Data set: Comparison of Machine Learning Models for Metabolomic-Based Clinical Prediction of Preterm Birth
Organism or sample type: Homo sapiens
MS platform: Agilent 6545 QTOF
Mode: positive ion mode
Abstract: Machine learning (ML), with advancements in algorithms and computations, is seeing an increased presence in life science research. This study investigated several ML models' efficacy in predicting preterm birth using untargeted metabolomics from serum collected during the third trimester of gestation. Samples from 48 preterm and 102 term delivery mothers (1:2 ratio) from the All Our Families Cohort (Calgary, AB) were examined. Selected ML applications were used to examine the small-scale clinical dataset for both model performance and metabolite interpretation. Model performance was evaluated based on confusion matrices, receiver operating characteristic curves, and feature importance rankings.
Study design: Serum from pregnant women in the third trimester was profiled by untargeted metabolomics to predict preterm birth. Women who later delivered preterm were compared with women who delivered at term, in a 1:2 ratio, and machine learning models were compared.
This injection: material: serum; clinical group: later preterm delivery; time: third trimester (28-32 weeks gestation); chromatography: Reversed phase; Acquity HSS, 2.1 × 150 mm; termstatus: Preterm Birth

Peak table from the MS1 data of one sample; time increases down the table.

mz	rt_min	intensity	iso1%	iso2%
255.083	1.83	1.8e3	-	-
153.066	1.83	1.1e3	-	-
303.103	1.84	6.6e2	-	-
293.146	1.85	1.6e3	-	-
125.068	1.86	1.5e3	-	-
223.105	1.86	3.1e3	10	-
259.078	1.86	2.1e3	-	-
103.086	1.86	1.7e3	-	-
87.924	1.87	6.4e2	-	-
133.033	1.88	1.4e3	-	-
276.131	1.88	6.0e2	-	-
87.009	1.88	9.0e2	-	-
210.073	1.89	1.6e3	-	-
144.068	1.89	5.9e2	-	-
116.016	1.89	3.3e3	-	-
107.523	1.89	8.5e2	-	-
137.998	1.90	1.2e3	-	-
219.017	1.90	9.8e2	-	-
235.034	1.90	2.9e3	-	-
196.094	1.90	9.4e2	-	-
171.020	1.92	3.8e3	10	-
249.096	1.92	7.3e2	-	-
119.089	1.92	6.2e2	-	-
90.091	1.93	1.0e3	-	-
406.167	1.93	7.5e2	-	-
149.037	1.93	7.4e2	-	-
184.094	1.93	1.3e3	-	-
223.082	1.94	9.5e2	-	-
138.052	1.95	8.1e2	-	-
225.073	1.95	1.0e3	-	-
171.054	1.95	7.8e2	-	-
151.036	1.95	6.6e2	-	-
100.075	1.96	1.7e3	-	-
315.041	1.96	1.7e3	-	-
242.010	1.96	9.6e2	-	-
271.015	1.96	8.6e2	-	-
226.038	1.96	7.4e2	-	-
217.038	1.96	1.7e3	-	-
359.067	1.96	1.7e3	-	-
181.058	1.96	1.6e3	-	-
231.017	1.96	1.6e3	-	-
159.076	1.96	7.9e2	-	-
167.002	1.97	2.4e3	-	-
277.058	1.97	2.0e3	-	-
331.068	1.97	7.0e2	-	-
245.063	1.97	6.7e2	-	-
357.050	1.97	5.9e2	-	-
113.523	1.97	3.2e3	-	-
166.039	1.97	2.4e3	15	-
93.010	1.97	1.6e3	-	-
139.006	1.97	9.1e2	-	-
139.535	1.97	7.0e2	-	-
148.006	1.97	6.1e2	-	-
159.529	1.97	5.9e2	-	-
141.023	1.98	5.8e2	-	-
239.076	1.99	1.7e3	-	-
182.078	1.99	1.9e3	-	-
321.141	1.99	8.6e2	-	-
247.072	2.00	8.1e2	-	-
235.136	2.01	8.3e2	-	-
289.124	2.01	1.2e3	-	-
253.117	2.01	1.1e3	-	-
273.093	2.01	6.6e2	-	-
183.062	2.02	1.1e3	-	-
275.109	2.04	6.5e2	-	-
195.063	2.05	8.4e2	-	-
262.127	2.06	3.0e3	13	-
122.096	2.06	1.2e3	-	-
188.128	2.06	5.8e2	-	-
246.133	2.06	1.5e3	-	-
90.008	2.07	7.9e2	-	-
199.057	2.07	2.3e3	-	-
144.047	2.07	1.5e3	-	-
88.076	2.09	1.2e3	-	-
158.027	2.10	9.6e2	-	-
272.134	2.11	7.4e2	-	-
180.062	2.11	6.0e2	-	-
198.989	2.12	6.8e2	-	-
158.002	2.12	2.3e3	-	-
216.047	2.12	6.1e2	-	-
198.074	2.13	6.2e2	-	-
156.026	2.14	1.2e3	-	-
242.099	2.15	6.6e2	-	-
145.035	2.15	1.0e3	-	-
156.063	2.16	1.9e3	-	-
162.091	2.16	7.6e2	-	-
248.112	2.17	9.4e2	-	-
184.058	2.17	7.5e2	-	-
168.063	2.18	1.3e3	-	-
163.033	2.18	1.0e3	-	-
124.075	2.18	6.6e2	-	-
101.059	2.19	1.6e3	-	-
191.079	2.19	1.1e3	-	-
227.052	2.19	8.8e2	-	-
259.078	2.20	8.2e2	-	-
210.073	2.20	7.8e2	-	-
166.047	2.21	9.9e2	-	-
240.083	2.21	8.3e2	-	-
137.060	2.21	6.0e2	-	-
179.029	2.22	5.9e2	-	-
299.047	2.22	2.4e3	-	-
98.518	2.22	2.1e3	-	-
201.007	2.22	6.4e2	-	-
56.964	2.22	6.0e2	-	-
99.044	2.23	4.1e3	-	-
139.036	2.23	3.9e3	-	-
247.048	2.23	3.7e3	12	-
277.065	2.23	1.5e3	-	-
212.000	2.23	1.1e3	-	-
271.048	2.23	6.5e2	-	-
196.027	2.23	6.1e2	-	-
97.991	2.23	5.9e2	-	-
263.020	2.23	5.7e2	-	-
124.028	2.24	4.2e3	-	-
204.123	2.24	1.6e3	-	-
136.028	2.24	1.1e3	-	-
157.046	2.25	4.4e3	-	-
193.045	2.26	1.0e3	-	-
113.059	2.27	8.0e2	-	-
233.032	2.27	7.1e2	-	-
183.062	2.28	1.2e3	-	-
247.128	2.30	8.1e2	-	-
195.111	2.30	6.2e2	-	-
203.088	2.32	1.6e3	-	-
237.110	2.33	1.1e3	-	-
186.956	2.33	9.6e2	-	-
88.509	2.33	6.0e2	-	-
152.069	2.34	1.8e3	-	-
106.004	2.34	7.7e2	-	-
156.063	2.35	3.6e3	-	-
334.172	2.35	7.6e2	-	-
242.099	2.35	6.6e2	-	-
149.020	2.36	1.5e3	-	-
127.039	2.36	7.1e2	-	-
155.068	2.37	1.0e3	-	-
245.099	2.37	4.2e3	-	-
228.085	2.37	8.2e2	-	-
217.098	2.37	7.0e2	-	-
88.075	2.37	6.0e2	-	-
169.047	2.38	2.7e3	-	-
194.117	2.39	6.6e2	-	-
305.084	2.41	9.9e2	-	-
122.964	2.42	1.7e3	-	-
84.080	2.42	6.1e2	-	-
84.959	2.42	3.2e3	-	-
102.091	2.42	7.5e2	-	-
239.138	2.42	7.2e2	-	-
111.091	2.43	3.7e3	-	-
275.109	2.44	1.3e3	-	-
195.082	2.44	2.6e3	10	-
136.075	2.44	7.7e2	-	-
202.143	2.45	2.2e3	-	-
235.136	2.46	1.3e3	-	-
223.082	2.46	1.0e3	-	-
141.052	2.46	6.6e2	-	-
209.092	2.47	3.2e3	11	-
216.123	2.47	1.1e3	-	-
192.065	2.47	6.8e2	-	-
224.126	2.47	6.1e2	-	-
187.094	2.47	2.0e3	-	-
229.104	2.47	5.8e2	-	-
203.022	2.48	8.9e2	-	-
168.063	2.48	4.1e3	-	-
306.149	2.48	1.2e3	-	-
215.052	2.49	1.6e3	-	-
188.128	2.49	6.9e2	-	-
123.060	2.51	9.9e2	-	-
172.096	2.51	7.3e2	-	-
225.123	2.52	1.6e3	-	-
243.083	2.54	1.1e3	-	-
283.164	2.54	6.5e2	-	-
247.105	2.54	6.2e2	-	-
118.065	2.54	1.0e3	-	-
107.049	2.55	4.1e3	8	-
91.054	2.55	3.6e3	-	-
93.070	2.55	1.3e3	-	-
260.148	2.55	1.1e3	-	-
119.072	2.55	1.0e3	-	-
149.059	2.55	3.8e3	-	-
188.068	2.55	2.7e3	17	-
167.067	2.55	1.7e3	-	-
102.046	2.55	1.4e3	-	-
250.038	2.55	1.2e3	-	-
210.049	2.56	2.6e3	-	-
77.038	2.56	2.4e3	-	-
105.070	2.56	9.7e2	-	-
175.107	2.58	1.5e3	-	-
310.127	2.58	6.7e2	-	-
98.059	2.59	8.2e2	-	-
87.080	2.59	7.6e2	-	-
189.043	2.60	2.3e3	-	-
92.535	2.60	1.3e3	-	-
328.138	2.61	1.6e3	-	-
118.046	2.61	1.1e3	-	-
228.091	2.62	1.1e3	-	-
233.032	2.62	6.7e2	-	-
113.059	2.62	1.0e3	-	-
193.045	2.63	7.8e2	-	-
191.067	2.65	9.4e2	-	-
90.028	2.65	5.9e2	-	-
